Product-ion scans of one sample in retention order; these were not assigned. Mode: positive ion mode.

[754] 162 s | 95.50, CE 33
mz,intensity
95.90,100
94.91,91

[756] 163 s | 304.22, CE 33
mz,intensity
286.84,100
199.03,16

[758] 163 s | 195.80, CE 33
mz,intensity
163.73,100
177.90,5
181.68,5
176.98,4

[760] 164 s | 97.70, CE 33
mz,intensity
97.91,100
68.88,3
54.89,1

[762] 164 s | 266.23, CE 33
mz,intensity
234.17,100
136.04,18
235.04,13

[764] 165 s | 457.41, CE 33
mz,intensity
295.24,100
259.19,14
296.27,11
221.13,11
429.25,8
277.11,5
203.17,4

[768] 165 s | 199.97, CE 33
mz,intensity
154.05,100
182.90,11

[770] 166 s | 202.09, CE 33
mz,intensity
155.94,100
154.92,28
184.95,11
153.95,4
183.98,4

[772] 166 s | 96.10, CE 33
mz,intensity
96.05,100
94.30,3

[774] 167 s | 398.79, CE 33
mz,intensity
200.05,100
153.94,15

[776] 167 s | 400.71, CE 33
mz,intensity
200.05,100
201.11,89
154.01,12
154.97,7

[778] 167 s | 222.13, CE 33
mz,intensity
204.21,100
203.15,46
205.17,46
178.20,36
159.05,32
175.15,31
177.20,30
162.87,28
207.15,19
189.92,19

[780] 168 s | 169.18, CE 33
mz,intensity
151.13,100
150.18,37
152.02,26
141.05,10

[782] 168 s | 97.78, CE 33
mz,intensity
97.90,100
68.97,2
54.74,2

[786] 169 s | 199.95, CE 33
mz,intensity
153.97,100
183.02,11

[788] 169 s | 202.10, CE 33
mz,intensity
156.02,100
155.00,29
184.99,15
184.10,8
153.93,5

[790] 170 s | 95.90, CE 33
mz,intensity
95.89,100
66.95,1

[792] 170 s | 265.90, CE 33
mz,intensity
231.11,100
230.40,47
162.94,44
180.90,17
234.00,16
247.24,13
249.09,13
248.14,12
86.88,10
235.10,10

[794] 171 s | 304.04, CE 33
mz,intensity
286.80,100
198.96,19
285.25,3
272.23,3

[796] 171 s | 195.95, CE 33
mz,intensity
163.97,100
163.09,13
181.75,5
176.97,5
178.03,4

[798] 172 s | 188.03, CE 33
mz,intensity
170.93,100

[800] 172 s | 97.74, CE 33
mz,intensity
97.94,100
68.94,4
54.90,2

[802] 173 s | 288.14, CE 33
mz,intensity
270.79,100
253.00,66
252.39,20
235.05,14
217.12,8
160.92,7
180.01,6

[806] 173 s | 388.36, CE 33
mz,intensity
371.38,100
327.32,10

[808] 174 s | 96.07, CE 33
mz,intensity
95.94,100
94.99,88

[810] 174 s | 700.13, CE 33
mz,intensity
234.99,100
341.24,90
323.15,19
519.81,12
358.81,12
667.60,10
291.13,10
520.65,9
271.21,8
204.98,7

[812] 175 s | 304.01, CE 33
mz,intensity
286.97,100
199.12,21
286.36,21
285.15,4

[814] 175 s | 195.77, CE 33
mz,intensity
163.94,100
163.13,15
178.05,5
177.09,5
181.92,4

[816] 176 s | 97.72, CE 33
mz,intensity
97.96,100
68.89,3

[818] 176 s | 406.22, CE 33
mz,intensity
259.22,100
374.27,37
388.17,8
387.21,7
375.32,7

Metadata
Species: Nicotiana tabacum
Sample: strain: White Burley; method: LC-MS positive ion mode, Thermo LTQ; material: leaf
Dataset: M-CMV infected Nicotiana tabacum
